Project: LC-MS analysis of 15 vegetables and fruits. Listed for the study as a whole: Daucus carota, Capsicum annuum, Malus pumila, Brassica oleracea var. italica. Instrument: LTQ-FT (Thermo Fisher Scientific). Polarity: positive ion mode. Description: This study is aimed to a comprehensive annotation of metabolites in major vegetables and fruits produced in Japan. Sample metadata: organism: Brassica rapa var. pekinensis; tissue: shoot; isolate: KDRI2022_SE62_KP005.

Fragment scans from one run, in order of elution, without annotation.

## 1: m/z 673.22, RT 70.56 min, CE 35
Moderate (5-25%): 209.08, 484.49, 488.55, 493.38, 500.09, 511.39, 566.01, 568.13, 599.19, 605.39, 612.49, 615.48, 623.49, 628.05, 637.18, 654.52 | Major (>25%): 626.96, 655.18

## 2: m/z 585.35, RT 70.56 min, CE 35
Moderate (5-25%): 514.27, 532.30, 550.48, 567.21 | Major (>25%): 568.38

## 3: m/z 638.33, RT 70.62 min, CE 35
Moderate (5-25%): 219.96, 267.98, 286.08, 304.05, 335.22, 584.17, 621.01 | Major (>25%): 554.11, 602.04, 620.13

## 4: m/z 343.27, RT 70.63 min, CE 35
Minor (<5%): 307.28 | Major (>25%): 325.21

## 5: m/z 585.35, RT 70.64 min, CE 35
Moderate (5-25%): 514.47, 532.43, 550.33 | Major (>25%): 568.37

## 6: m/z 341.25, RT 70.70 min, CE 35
Major (>25%): 325.21

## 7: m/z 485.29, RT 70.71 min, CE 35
Major (>25%): 242.78, 343.22, 359.25, 377.25, 382.19, 406.10, 409.25, 411.38, 425.01, 427.49, 430.81, 439.49, 440.29, 442.82, 446.08, 449.24, 453.97, 467.28

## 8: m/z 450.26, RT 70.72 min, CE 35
Moderate (5-25%): 432.15 | Major (>25%): 309.28

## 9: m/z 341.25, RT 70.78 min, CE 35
Minor (<5%): 307.24 | Major (>25%): 325.22

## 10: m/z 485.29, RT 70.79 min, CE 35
Moderate (5-25%): 167.70, 267.19, 297.07, 339.42, 369.30, 400.46, 401.43, 411.21, 413.43, 420.72, 425.84, 429.07, 437.54, 438.16, 441.11, 476.48 | Major (>25%): 397.47, 467.06

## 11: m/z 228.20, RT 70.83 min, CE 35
Minor (<5%): 94.92 | Major (>25%): 175.04, 193.05, 210.23, 211.15

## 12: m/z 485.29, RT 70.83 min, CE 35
Major (>25%): 254.78, 286.37, 294.24, 309.08, 328.53, 354.57, 356.04, 369.31, 371.10, 418.39, 425.01, 427.28, 438.94, 444.17, 451.33, 467.51, 471.68, 473.28

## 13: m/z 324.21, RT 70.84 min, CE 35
Major (>25%): 268.09

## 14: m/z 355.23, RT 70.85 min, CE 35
Minor (<5%): 267.02, 319.31, 331.56 | Major (>25%): 313.79, 337.19

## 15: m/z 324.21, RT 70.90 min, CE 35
Minor (<5%): 212.04 | Major (>25%): 268.20

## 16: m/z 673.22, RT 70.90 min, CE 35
Moderate (5-25%): 366.89, 402.18, 423.36, 445.66, 485.45, 490.29, 490.98, 531.97, 570.02, 599.48, 626.41, 633.05, 634.97 | Major (>25%): 412.80, 585.19, 627.06, 640.40, 654.97

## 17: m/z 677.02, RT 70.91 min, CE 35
Moderate (5-25%): 345.02, 408.90, 419.39, 423.61, 441.33, 514.65, 515.42, 535.54, 578.14, 586.83, 605.29, 639.10, 640.77 | Major (>25%): 342.15, 546.42, 556.11, 658.29, 659.36

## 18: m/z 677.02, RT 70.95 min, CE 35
Moderate (5-25%): 254.74, 271.30, 442.54, 545.40, 556.91, 659.09 | Major (>25%): 302.41, 453.13, 468.37, 491.18, 505.09, 578.95, 586.31, 631.36, 638.76, 640.09, 644.98, 658.23

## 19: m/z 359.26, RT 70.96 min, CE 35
Minor (<5%): 265.20, 303.17, 313.23 | Moderate (5-25%): 247.21, 251.34, 323.23 | Major (>25%): 341.19

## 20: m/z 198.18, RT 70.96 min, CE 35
Moderate (5-25%): 71.95, 78.86, 125.02, 151.93, 156.07 | Major (>25%): 68.89, 80.93, 82.84, 92.93, 94.95, 97.01, 99.94, 106.97, 110.96, 114.03, 121.01, 128.00, 180.04

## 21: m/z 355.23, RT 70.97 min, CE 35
Moderate (5-25%): 313.75, 331.53 | Major (>25%): 337.18

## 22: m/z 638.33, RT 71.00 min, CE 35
Minor (<5%): 202.13, 293.21 | Moderate (5-25%): 267.95, 304.09, 335.34, 542.09, 584.00 | Major (>25%): 220.06, 286.05, 554.16, 602.02, 620.11

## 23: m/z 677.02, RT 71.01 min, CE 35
Moderate (5-25%): 603.52 | Major (>25%): 214.97, 353.16, 367.69, 450.25, 457.47, 496.42, 497.24, 507.58, 537.37, 556.34, 568.34, 579.32, 580.63, 613.37, 630.89, 658.75, 659.36

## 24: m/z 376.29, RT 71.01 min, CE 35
Moderate (5-25%): 223.25, 227.28, 271.19, 290.84, 291.62, 293.12, 298.73, 316.21, 319.76, 327.17, 331.19, 339.19, 340.04, 345.13 | Major (>25%): 341.18, 358.08, 359.23, 367.40

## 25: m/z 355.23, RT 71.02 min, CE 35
Minor (<5%): 266.99 | Moderate (5-25%): 313.69 | Major (>25%): 337.19

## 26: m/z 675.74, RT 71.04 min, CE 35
Moderate (5-25%): 247.31, 253.03, 343.40, 347.23, 349.07, 457.47, 465.03, 515.51, 541.30, 577.29, 588.93, 615.26, 638.81, 639.73, 641.67, 643.96, 656.62 | Major (>25%): 657.26

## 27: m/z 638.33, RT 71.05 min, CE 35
Moderate (5-25%): 219.98, 267.97, 286.03, 304.17, 335.25, 476.02, 594.50, 602.11, 621.21 | Major (>25%): 554.11, 620.13

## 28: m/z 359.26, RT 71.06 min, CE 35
Minor (<5%): 317.71 | Moderate (5-25%): 251.29, 265.24, 323.28 | Major (>25%): 341.15

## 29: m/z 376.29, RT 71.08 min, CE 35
Moderate (5-25%): 137.02, 252.93, 291.02, 313.24, 314.18, 318.14, 319.31, 324.42, 329.37, 331.05, 335.03, 340.66, 352.69, 359.71 | Major (>25%): 327.25, 341.29, 358.16, 359.10

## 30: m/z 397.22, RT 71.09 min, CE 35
Moderate (5-25%): 309.18, 337.25, 380.19 | Major (>25%): 379.19

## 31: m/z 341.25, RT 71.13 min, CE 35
Minor (<5%): 307.15 | Major (>25%): 325.28

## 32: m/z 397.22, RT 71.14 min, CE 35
Minor (<5%): 397.15 | Moderate (5-25%): 297.29, 303.23, 336.82, 380.35 | Major (>25%): 379.23

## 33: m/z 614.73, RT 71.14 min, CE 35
Moderate (5-25%): 283.61, 297.10, 359.86, 381.08, 392.21, 461.54, 466.77, 508.95, 513.45, 520.29, 529.07, 581.76, 582.37, 589.23, 599.39 | Major (>25%): 566.24, 596.00, 597.08

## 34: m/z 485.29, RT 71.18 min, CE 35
Major (>25%): 189.08, 240.99, 250.01, 252.17, 304.81, 316.29, 324.21, 328.18, 331.14, 369.37, 378.39, 383.15, 396.77, 411.31, 443.65, 449.12, 453.19, 467.29

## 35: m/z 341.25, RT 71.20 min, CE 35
Minor (<5%): 307.24 | Major (>25%): 325.18

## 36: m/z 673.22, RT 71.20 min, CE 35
Moderate (5-25%): 244.93, 387.17, 431.28, 493.18, 501.23, 534.44, 569.57, 590.50, 603.06, 610.34, 637.52, 641.49, 643.89, 645.91, 657.37 | Major (>25%): 545.74, 626.84, 655.18

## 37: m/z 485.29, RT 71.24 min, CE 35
Major (>25%): 182.13, 193.27, 205.10, 249.34, 259.20, 337.45, 344.10, 369.37, 381.50, 394.62, 397.17, 411.30, 423.17, 436.88, 439.17, 443.52, 467.06, 476.74

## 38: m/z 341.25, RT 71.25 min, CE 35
Major (>25%): 325.19

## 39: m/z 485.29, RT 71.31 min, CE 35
Moderate (5-25%): 393.22 | Major (>25%): 211.09, 252.01, 279.85, 284.93, 290.25, 313.38, 351.47, 353.47, 381.16, 396.64, 410.80, 425.37, 441.03, 452.29, 456.13, 466.63, 467.25

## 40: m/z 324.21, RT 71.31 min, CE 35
Major (>25%): 268.11

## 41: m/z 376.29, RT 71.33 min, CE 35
Moderate (5-25%): 200.21, 207.41, 215.28, 232.10, 237.28, 299.86, 302.40, 313.21, 314.00, 321.29, 333.49, 347.49, 362.35, 367.24 | Major (>25%): 327.29, 341.13, 358.15, 359.16

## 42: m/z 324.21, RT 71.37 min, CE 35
Major (>25%): 268.09

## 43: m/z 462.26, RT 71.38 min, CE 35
Minor (<5%): 399.33 | Moderate (5-25%): 400.99, 445.18 | Major (>25%): 321.24, 444.18

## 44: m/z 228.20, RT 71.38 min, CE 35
Minor (<5%): 94.95, 151.07 | Major (>25%): 175.04, 193.14, 210.18, 211.07

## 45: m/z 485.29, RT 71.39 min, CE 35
Moderate (5-25%): 183.81, 239.03, 246.16, 260.92, 329.40, 342.81, 407.42, 412.41, 413.13, 423.19, 437.38, 443.41, 444.68, 469.33, 477.77 | Major (>25%): 290.23, 440.01, 468.21

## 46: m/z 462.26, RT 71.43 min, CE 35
Minor (<5%): 247.23 | Moderate (5-25%): 401.28 | Major (>25%): 321.31, 444.19

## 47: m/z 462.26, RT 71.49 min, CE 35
Moderate (5-25%): 247.12, 400.98 | Major (>25%): 321.24, 444.16

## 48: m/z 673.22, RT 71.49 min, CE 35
Moderate (5-25%): 337.45, 358.14, 422.16, 441.38, 469.17, 539.44, 581.96, 612.85 | Major (>25%): 428.95, 467.40, 542.28, 547.75, 569.20, 575.46, 611.14, 626.86, 655.07, 655.97

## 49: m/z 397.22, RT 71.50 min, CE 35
Minor (<5%): 339.22 | Major (>25%): 379.23

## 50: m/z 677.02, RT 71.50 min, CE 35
Moderate (5-25%): 377.00, 395.18, 467.18, 543.04, 545.24, 600.58, 624.95, 627.49, 630.90, 636.79, 657.46 | Major (>25%): 311.03, 578.57, 579.42, 641.34, 658.63, 659.40, 661.55

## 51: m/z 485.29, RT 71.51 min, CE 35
Moderate (5-25%): 242.10, 291.27, 321.31, 337.20, 367.19, 396.97, 423.27, 425.69, 427.57, 450.02 | Major (>25%): 219.03, 290.26, 360.26, 436.77, 444.54, 468.32, 469.19, 477.59

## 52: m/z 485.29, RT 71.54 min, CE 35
Moderate (5-25%): 295.70, 314.17, 326.10, 340.19, 381.11, 396.04, 406.04, 426.46, 435.20, 442.37, 445.42, 450.15 | Major (>25%): 290.38, 346.53, 439.82, 468.24, 469.33, 477.49

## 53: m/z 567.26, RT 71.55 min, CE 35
Moderate (5-25%): 215.07, 307.70, 347.10, 407.28, 422.37, 435.34, 449.10, 493.17, 496.20, 521.49, 536.83, 549.97, 557.25 | Major (>25%): 307.10, 507.47, 509.34, 544.79, 549.26

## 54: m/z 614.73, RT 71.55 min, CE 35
Moderate (5-25%): 227.82, 243.14, 280.05, 286.04, 341.30, 449.21, 474.92, 493.52, 495.77, 566.69, 572.49, 578.87 | Major (>25%): 485.29, 504.01, 569.17, 575.93, 596.25, 597.30

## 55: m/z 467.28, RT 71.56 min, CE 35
Moderate (5-25%): 269.10, 413.67 | Major (>25%): 205.11, 249.92, 275.34, 281.02, 295.37, 301.28, 331.08, 341.49, 345.77, 367.03, 407.33, 409.12, 423.47, 449.08, 450.42, 457.97

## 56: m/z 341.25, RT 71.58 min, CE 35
Major (>25%): 325.22

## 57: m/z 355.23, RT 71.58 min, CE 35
Moderate (5-25%): 313.75 | Major (>25%): 337.20

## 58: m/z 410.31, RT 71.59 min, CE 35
Moderate (5-25%): 291.37, 392.42 | Major (>25%): 290.27

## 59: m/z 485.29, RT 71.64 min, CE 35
Moderate (5-25%): 327.58, 361.81, 406.55, 424.15, 476.94 | Major (>25%): 239.15, 251.06, 290.33, 297.19, 313.33, 329.63, 359.09, 411.30, 441.23, 445.88, 454.63, 467.31, 476.06

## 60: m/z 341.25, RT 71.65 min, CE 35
Major (>25%): 325.22

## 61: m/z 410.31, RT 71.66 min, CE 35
Moderate (5-25%): 291.24, 392.31 | Major (>25%): 290.31

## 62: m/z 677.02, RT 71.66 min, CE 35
Moderate (5-25%): 280.89, 323.51, 423.21, 473.07, 504.03, 505.45, 528.83, 640.85 | Major (>25%): 418.19, 458.84, 487.23, 515.69, 580.55, 592.24, 597.28, 621.91, 630.82, 658.55

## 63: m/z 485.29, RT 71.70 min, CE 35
Moderate (5-25%): 180.95, 197.11, 267.15, 295.26, 297.35, 305.31, 313.13, 325.07, 335.15, 353.42, 357.15, 427.37, 439.30, 440.95, 450.12, 458.48, 476.02 | Major (>25%): 467.37

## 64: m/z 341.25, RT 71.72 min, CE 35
Major (>25%): 325.22

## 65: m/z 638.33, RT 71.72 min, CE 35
Moderate (5-25%): 584.17 | Major (>25%): 554.28, 602.16, 620.18

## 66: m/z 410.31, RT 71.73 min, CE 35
Moderate (5-25%): 291.30, 392.35 | Major (>25%): 290.28

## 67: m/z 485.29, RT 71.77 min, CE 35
Major (>25%): 197.05, 298.51, 307.52, 313.36, 336.03, 339.04, 353.25, 364.83, 376.36, 387.51, 395.63, 410.47, 411.74, 425.48, 449.07, 467.35, 468.33, 476.43

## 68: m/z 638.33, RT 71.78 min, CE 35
Moderate (5-25%): 536.32, 584.18 | Major (>25%): 554.27, 602.13, 620.26

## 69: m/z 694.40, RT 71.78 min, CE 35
Moderate (5-25%): 253.45, 528.48, 566.66, 630.53 | Major (>25%): 332.32, 353.13, 491.82, 497.30, 505.64, 514.74, 565.17, 635.85, 648.23, 659.47, 663.39, 675.82, 676.74, 677.63

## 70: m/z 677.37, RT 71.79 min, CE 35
Major (>25%): 302.27, 341.07, 343.05, 345.22, 399.36, 408.27, 503.07, 513.71, 526.22, 532.35, 533.56, 581.10, 587.02, 601.22, 612.27, 634.88, 650.06, 659.40

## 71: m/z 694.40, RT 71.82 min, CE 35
Moderate (5-25%): 243.28, 261.29, 345.38, 405.26, 447.34, 514.46, 532.14, 578.81, 643.94, 644.66, 647.90, 663.59, 676.91 | Major (>25%): 335.29, 353.29, 497.26, 659.22, 676.05

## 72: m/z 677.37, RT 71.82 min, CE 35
Moderate (5-25%): 353.41, 487.53, 505.20 | Major (>25%): 286.33, 454.58, 515.40, 529.39, 575.12, 601.58, 619.23, 631.14, 635.14, 641.67, 658.48, 659.53, 660.17, 662.66, 668.59

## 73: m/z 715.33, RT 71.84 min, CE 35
Major (>25%): 243.03, 265.09, 293.18, 311.43, 379.25, 442.50, 455.27, 468.30, 485.30, 518.07, 553.47, 600.20, 651.89, 660.38, 669.90, 671.39, 686.90, 697.30

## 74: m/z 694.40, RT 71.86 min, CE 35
Minor (<5%): 617.08 | Moderate (5-25%): 209.18, 261.24, 335.15, 461.50, 514.05, 514.72, 515.40, 534.69, 599.32, 617.93 | Major (>25%): 353.26, 497.28, 659.20, 675.53, 676.57
